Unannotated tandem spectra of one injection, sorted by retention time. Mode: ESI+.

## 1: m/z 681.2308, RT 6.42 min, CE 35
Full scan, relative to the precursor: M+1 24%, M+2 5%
228.8989 7
279.0757 8
289.0438 7
324.8115 100
385.2098 6
486.9033 18
500.2103 31
500.9213 57
502.9336 9
504.5371 72
518.3358 9
519.0130 51
564.5270 17
662.5510 26

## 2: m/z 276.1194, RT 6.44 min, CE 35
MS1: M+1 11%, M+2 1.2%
84.0152 2
130.0258 30
147.0490 100
148.0496 5
259.2186 2

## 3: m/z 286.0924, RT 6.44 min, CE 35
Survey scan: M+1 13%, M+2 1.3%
123.9654 100

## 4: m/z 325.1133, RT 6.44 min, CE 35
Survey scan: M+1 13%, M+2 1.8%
97.0893 4
109.0297 2
127.0372 19
144.9653 30
162.9388 45
217.0587 3
247.1426 4
253.0302 7
258.1047 4
258.9680 16
271.1316 28
288.1434 15
288.8885 100
306.8950 12

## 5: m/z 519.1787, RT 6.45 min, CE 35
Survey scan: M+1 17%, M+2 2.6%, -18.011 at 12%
177.0702 100

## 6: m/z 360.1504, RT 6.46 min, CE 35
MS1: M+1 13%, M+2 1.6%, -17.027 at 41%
145.0891 3
163.0799 4
180.0252 6
198.1888 7
259.0081 3
276.9392 5
289.1744 11
306.8086 14
323.3654 4
324.2199 20
324.8776 100
342.2321 27
342.8639 84

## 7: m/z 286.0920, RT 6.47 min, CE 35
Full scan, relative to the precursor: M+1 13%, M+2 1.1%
124.0173 100

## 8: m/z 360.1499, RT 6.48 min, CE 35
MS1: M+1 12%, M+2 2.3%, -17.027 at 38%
127.1206 2
145.0862 2
163.0021 4
180.0766 5
198.2373 5
259.0251 3
276.8968 5
288.8995 12
306.3425 3
307.1079 8
324.7427 100
342.1166 17
342.8580 68

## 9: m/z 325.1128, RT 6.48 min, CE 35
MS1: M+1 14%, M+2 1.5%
97.0313 4
127.0842 18
144.9683 29
163.0996 43
216.9906 3
223.0574 3
247.1774 4
253.1817 7
257.9632 3
258.8603 18
270.9950 36
288.3242 32
288.9370 100
306.8896 14

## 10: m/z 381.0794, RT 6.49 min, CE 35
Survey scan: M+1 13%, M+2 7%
177.1916 2
200.9992 100
219.0972 87
259.2924 5
363.2185 2

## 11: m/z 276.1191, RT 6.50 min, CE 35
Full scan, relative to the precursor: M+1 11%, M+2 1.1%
130.0321 32
147.0836 100
148.1745 5
259.1975 3

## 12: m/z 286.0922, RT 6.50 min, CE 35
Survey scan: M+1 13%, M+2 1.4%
124.0394 100

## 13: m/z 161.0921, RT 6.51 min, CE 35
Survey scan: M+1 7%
86.0526 100
144.0856 82

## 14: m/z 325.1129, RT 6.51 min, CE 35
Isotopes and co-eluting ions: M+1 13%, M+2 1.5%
97.0546 4
127.0345 16
144.9680 28
162.9564 47
196.0869 5
216.9537 4
223.1122 2
247.1332 5
253.0082 8
258.1411 4
258.8835 17
270.9380 36
288.9972 100
306.9180 13

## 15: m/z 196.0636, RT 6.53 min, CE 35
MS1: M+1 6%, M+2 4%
70.0556 5
88.1239 4
100.0274 100
101.0307 4
108.1263 28
114.1089 37
134.1212 7
152.0242 40
152.9923 3
178.1810 7

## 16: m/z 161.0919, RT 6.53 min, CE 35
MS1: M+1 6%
86.0149 100
144.0459 79

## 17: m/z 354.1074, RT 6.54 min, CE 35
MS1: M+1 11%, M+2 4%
196.1229 100

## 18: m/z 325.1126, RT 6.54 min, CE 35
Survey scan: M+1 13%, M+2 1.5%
97.0746 3
127.0356 15
145.0765 23
162.9332 44
196.0968 12
216.9999 3
247.0498 5
252.9167 8
258.2159 5
258.9973 14
271.1387 30
288.1896 24
288.9270 100
306.9149 11

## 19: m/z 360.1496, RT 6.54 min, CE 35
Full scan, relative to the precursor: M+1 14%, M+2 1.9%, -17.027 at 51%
127.1128 2
145.0301 2
163.0369 3
180.0507 5
198.0997 4
258.8848 3
276.8311 5
288.2668 2
288.9709 10
306.8728 9
324.6998 100
342.0437 14
342.8263 76

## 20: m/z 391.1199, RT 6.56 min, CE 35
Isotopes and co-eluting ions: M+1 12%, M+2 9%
196.0858 100
197.0652 3

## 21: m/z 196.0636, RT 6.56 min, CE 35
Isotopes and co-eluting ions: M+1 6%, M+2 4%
70.0473 6
88.1014 3
99.9867 100
108.0644 33
114.0378 55
133.9947 7
152.0149 55
178.1186 8

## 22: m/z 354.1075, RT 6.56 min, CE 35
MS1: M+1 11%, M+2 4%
196.1204 100

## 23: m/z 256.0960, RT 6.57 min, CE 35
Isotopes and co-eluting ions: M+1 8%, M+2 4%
196.0949 100

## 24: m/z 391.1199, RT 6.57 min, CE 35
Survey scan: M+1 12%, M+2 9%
196.1392 100
197.0818 51

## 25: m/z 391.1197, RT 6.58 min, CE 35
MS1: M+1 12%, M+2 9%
196.0889 100
197.1658 5

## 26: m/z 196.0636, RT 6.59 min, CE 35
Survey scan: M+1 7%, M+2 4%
69.9765 7
88.1078 4
100.0630 100
108.0350 27
114.0522 49
133.9510 5
152.1092 48
178.0871 7

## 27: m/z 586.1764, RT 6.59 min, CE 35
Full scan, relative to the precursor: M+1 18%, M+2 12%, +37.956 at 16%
196.1563 6
391.0459 100

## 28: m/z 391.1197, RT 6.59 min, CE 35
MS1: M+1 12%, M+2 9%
196.0631 100
197.1107 38

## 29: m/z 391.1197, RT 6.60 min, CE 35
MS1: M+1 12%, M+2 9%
196.0785 100
197.1038 17
198.0929 93

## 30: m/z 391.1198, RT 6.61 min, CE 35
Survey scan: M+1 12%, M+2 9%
196.0814 100
197.0711 7

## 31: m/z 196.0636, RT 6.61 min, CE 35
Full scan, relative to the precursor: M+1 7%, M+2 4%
70.0679 10
88.0806 3
100.0416 100
107.9422 33
114.1201 63
134.0442 6
152.0650 58
178.1573 7

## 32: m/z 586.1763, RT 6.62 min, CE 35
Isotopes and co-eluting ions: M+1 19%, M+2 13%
196.0492 7
391.0926 100

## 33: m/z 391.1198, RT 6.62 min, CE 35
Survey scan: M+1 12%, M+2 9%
196.0735 100
197.1129 78
262.1208 2

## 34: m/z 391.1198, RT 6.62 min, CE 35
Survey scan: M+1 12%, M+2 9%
196.1094 100
197.1001 18
198.1013 87

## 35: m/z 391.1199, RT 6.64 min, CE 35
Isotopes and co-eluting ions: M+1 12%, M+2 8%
196.0872 100
197.1843 5

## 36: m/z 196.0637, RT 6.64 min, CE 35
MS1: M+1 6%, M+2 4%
69.9926 6
84.0065 2
100.0372 100
108.0913 32
114.0248 49
134.0059 6
152.0578 46
177.9879 6

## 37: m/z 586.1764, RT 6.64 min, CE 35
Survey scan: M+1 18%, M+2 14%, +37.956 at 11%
196.1476 5
391.0495 100

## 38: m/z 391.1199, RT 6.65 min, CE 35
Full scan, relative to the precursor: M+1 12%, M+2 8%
133.1355 2
196.0883 100
197.0730 87
262.1548 4
263.0805 4

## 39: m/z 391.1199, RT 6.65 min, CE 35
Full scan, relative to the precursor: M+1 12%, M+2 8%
196.1143 100
197.1118 19
198.1046 93

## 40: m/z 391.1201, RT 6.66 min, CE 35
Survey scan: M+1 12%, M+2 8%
196.0590 100
197.1099 4
262.0520 3

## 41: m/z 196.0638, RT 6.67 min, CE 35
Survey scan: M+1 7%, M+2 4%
70.0477 8
88.0083 3
100.0479 100
107.9703 32
114.1333 51
134.0394 4
152.0685 46
178.0903 8

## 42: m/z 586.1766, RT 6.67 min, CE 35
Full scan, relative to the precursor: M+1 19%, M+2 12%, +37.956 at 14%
196.1149 4
391.0869 100

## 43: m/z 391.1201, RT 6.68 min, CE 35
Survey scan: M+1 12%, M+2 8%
133.0420 4
196.0712 100
197.1265 79
262.1100 13
263.2269 9

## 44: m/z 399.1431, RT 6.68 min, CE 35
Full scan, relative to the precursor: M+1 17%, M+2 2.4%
140.0925 3
186.1422 13
204.2036 100

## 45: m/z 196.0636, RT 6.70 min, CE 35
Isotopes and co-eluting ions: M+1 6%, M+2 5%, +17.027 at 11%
69.9552 8
96.1312 2
100.0340 100
101.0612 6
107.9636 28
114.0777 48
115.0482 3
134.0760 4
152.0345 49
153.1688 3
173.1004 3
178.0704 7

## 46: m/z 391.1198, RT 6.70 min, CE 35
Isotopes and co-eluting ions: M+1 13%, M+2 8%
196.1050 100
262.2306 6

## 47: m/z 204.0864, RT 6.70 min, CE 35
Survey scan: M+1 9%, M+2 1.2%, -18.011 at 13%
140.1527 2
186.1426 100

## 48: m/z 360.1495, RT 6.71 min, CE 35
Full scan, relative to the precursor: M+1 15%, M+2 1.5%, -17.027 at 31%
127.1082 3
145.1469 2
162.9176 4
180.0972 6
198.1464 7
258.9469 4
276.7907 7
289.1178 13
306.2778 5
306.9251 12
324.2092 31
324.8873 100
342.1373 22
342.9220 98

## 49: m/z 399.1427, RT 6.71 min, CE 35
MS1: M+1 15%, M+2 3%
140.1645 3
186.0899 13
204.1948 100

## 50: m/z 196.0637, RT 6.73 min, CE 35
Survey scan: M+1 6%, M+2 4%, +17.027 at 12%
70.0875 9
88.0309 4
100.0511 100
101.1121 8
107.9833 33
108.9983 3
114.0553 50
115.0621 3
134.0679 6
137.9801 2
152.1040 47
153.0435 3
178.1067 8

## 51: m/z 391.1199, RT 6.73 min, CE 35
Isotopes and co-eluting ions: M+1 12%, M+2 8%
196.0620 100
262.0773 7

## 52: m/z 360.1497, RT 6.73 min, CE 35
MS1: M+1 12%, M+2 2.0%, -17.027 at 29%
127.0991 3
144.9543 3
162.9218 4
180.0662 6
198.1599 6
258.9511 2
276.8068 6
288.9781 14
306.3072 5
306.9315 11
324.1802 23
324.8216 100
342.1181 27
342.8224 92

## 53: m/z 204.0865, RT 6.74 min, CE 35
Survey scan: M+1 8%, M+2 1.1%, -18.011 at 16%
140.1134 3
186.1043 100

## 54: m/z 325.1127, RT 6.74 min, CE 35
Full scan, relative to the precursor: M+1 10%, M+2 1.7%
97.0911 5
127.0708 27
145.0701 48
147.1088 5
162.9587 84
196.1924 8
230.1308 27
253.1757 6
258.1585 87
259.1235 30
271.0567 37
279.0484 7
288.8145 100
307.0022 14

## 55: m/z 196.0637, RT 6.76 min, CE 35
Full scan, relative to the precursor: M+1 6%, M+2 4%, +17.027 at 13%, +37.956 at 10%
70.0922 9
88.0007 3
100.0455 100
101.0490 4
107.9638 35
114.0112 48
115.1518 4
134.0656 6
152.0318 43
153.1259 2
173.1682 2
178.1091 7
179.0623 2

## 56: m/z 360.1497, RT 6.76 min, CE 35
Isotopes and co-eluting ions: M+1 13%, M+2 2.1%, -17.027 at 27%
127.0633 3
144.9738 3
163.0765 4
180.0626 6
198.1996 6
259.0590 3
276.7831 6
288.9106 15
306.9279 13
324.2860 37
324.9363 92
342.1049 18
342.8032 100

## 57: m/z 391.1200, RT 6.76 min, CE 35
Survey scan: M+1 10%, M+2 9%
133.1558 2
196.0408 100
262.0561 8

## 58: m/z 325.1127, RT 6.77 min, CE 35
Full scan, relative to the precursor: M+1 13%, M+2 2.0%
127.0330 17
144.9809 32
163.1052 55
196.0492 7
230.1435 31
231.2310 7
247.0387 5
258.2039 100
259.1613 28
270.9908 27
279.2334 6
288.1586 10
288.8664 66
307.0609 13

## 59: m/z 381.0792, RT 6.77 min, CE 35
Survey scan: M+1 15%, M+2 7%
169.9498 5
184.2047 11
185.1227 13
186.0043 61
201.0638 100
218.9838 96
221.1728 25
235.1281 6
260.0815 10
313.1192 7
337.3214 8
349.0254 7
363.2281 35
364.2735 6

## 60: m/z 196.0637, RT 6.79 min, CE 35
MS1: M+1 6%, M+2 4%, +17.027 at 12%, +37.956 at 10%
70.0237 6
84.0622 2
88.0782 3
96.0907 3
100.0701 100
108.0708 32
114.0123 48
115.1308 4
133.9302 5
152.0667 45
153.0473 3
178.1691 9

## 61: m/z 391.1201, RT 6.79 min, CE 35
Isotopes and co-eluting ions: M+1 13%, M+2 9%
133.1331 4
196.0662 100
262.1013 20

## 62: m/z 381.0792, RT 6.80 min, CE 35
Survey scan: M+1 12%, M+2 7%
186.0851 32
196.1555 13
201.0390 100
203.2423 8
219.1203 94
221.0563 40
264.1815 11
313.2780 8
331.2380 14
337.2047 9
338.1351 5
349.2446 17
363.1981 46
364.2789 10

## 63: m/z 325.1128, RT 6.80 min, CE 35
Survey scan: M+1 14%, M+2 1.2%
114.1152 5
126.9946 16
145.0536 27
162.9800 40
196.0934 6
230.1127 48
231.2078 9
258.2021 100
259.1074 30
270.9218 18
279.0408 9
288.2247 10
288.9474 48
307.0494 12

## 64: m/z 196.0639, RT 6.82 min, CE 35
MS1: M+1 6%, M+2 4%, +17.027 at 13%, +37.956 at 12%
100.0063 100
108.0623 30
109.0334 3
114.0457 52
134.0556 6
138.1397 5
152.0052 40
153.1250 5
178.0892 9
179.1325 3

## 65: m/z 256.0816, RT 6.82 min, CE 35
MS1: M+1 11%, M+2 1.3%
124.0483 100

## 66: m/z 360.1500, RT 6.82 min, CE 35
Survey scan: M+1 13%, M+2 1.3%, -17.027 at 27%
163.0068 3
175.1984 3
180.0594 6
198.0912 6
276.8729 6
289.1143 10
295.3357 4
306.2041 3
306.9615 9
324.0638 18
324.8443 100
342.1024 23
342.8309 82
350.9360 4

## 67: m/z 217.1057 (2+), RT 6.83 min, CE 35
84.1085 3
129.9648 43
144.0846 3
152.6210 27
175.1433 10
185.6408 34
200.1165 2
208.6489 100
286.1895 5
304.1991 48
370.2281 6

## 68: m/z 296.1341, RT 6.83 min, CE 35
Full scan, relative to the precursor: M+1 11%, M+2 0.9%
116.1065 4
134.0447 100
176.0905 5
238.1390 2
260.2352 5
278.1054 12

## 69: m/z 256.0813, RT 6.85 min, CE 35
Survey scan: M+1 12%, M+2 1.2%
123.9668 100
125.0210 6

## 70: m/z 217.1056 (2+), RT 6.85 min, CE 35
83.9627 5
129.9708 54
144.1665 3
152.6534 30
157.1484 3
175.1090 12
185.5994 41
199.1268 6
200.1575 23
208.6035 100
209.2382 6
286.2185 6
304.2206 60
370.2715 7

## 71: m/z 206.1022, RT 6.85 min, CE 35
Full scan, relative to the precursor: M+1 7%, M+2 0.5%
84.0238 3
142.0608 5
160.1085 34
170.0934 100
188.0713 37

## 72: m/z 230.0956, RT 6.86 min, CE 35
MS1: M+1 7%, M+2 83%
127.0117 4
186.1684 100
212.0887 5

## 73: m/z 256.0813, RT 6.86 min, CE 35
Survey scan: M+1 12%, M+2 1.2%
123.9937 87
125.0344 100

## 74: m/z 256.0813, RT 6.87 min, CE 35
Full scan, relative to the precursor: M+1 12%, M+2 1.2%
124.0184 100
125.0153 5

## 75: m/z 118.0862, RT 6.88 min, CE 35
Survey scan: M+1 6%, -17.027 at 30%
72.0661 100

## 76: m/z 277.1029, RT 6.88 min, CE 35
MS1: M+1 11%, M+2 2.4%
84.0322 3
102.0791 4
130.0324 16
148.0680 100
259.0651 8
260.1336 7

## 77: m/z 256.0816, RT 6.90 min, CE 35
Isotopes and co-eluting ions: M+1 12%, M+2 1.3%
124.0200 100
125.1411 6

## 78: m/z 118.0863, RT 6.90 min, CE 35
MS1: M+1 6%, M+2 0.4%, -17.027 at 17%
72.0285 100

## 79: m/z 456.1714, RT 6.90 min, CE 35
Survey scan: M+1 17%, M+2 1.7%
140.9615 9
177.0218 100
337.9107 3
338.7557 15

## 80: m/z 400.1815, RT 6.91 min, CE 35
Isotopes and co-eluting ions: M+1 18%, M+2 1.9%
118.1276 100
120.9825 9
205.1952 2
238.1091 3
282.8677 6
382.1436 4

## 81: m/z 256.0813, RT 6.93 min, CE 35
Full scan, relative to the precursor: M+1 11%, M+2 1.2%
124.0350 100
155.0798 3

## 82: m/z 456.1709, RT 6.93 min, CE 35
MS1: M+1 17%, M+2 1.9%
141.0262 9
176.9999 100
327.1986 3
337.9024 4
338.7427 15
438.1961 3

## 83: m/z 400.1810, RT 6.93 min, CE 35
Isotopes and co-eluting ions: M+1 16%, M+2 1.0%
118.0591 100
121.0523 6
196.0665 2
205.0672 4
221.0473 2
238.0596 6
282.8883 6
382.1427 5

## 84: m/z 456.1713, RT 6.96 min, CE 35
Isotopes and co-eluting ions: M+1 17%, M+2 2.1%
140.9951 10
177.0072 100
327.0875 3
338.1850 5
338.8280 13
438.1196 2

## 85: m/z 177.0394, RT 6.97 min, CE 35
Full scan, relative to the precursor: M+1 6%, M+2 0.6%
61.0699 5
95.0881 6
129.0490 7
134.1002 21
140.9885 100
158.9418 6

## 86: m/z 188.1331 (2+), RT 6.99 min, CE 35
141.3150 7
155.2514 100
156.1782 3
179.0682 44

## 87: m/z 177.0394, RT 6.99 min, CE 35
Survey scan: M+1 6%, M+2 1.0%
61.0783 5
94.9766 6
129.0612 7
134.0951 22
140.9891 100
158.9208 6
169.1907 3

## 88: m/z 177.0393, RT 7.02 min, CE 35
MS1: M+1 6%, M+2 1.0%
61.0050 5
95.0555 6
129.0391 7
133.9865 21
140.9655 100
158.9971 7

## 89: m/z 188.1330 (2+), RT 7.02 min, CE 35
141.3219 8
155.3124 100
156.2009 2
170.0837 2
179.0539 44

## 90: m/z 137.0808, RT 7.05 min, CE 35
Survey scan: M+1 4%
67.0871 5
91.1090 14
93.1299 13
95.0775 100
108.0973 9
109.0395 90
114.9184 11
119.0791 97
120.0258 20
122.0198 5
123.0269 6
125.0779 16
126.1416 10
127.9943 9

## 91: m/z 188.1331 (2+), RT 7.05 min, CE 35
141.2701 6
142.2067 2
155.3204 100
156.2054 2
170.0906 2
179.0361 42

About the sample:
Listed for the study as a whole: Physcomitrium patens, blank sample
Acquired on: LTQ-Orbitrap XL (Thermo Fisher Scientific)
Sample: strain: Gransden; tissue: gametophore; treatment: 34S treatment; organism: Physcomitrium patens
Study: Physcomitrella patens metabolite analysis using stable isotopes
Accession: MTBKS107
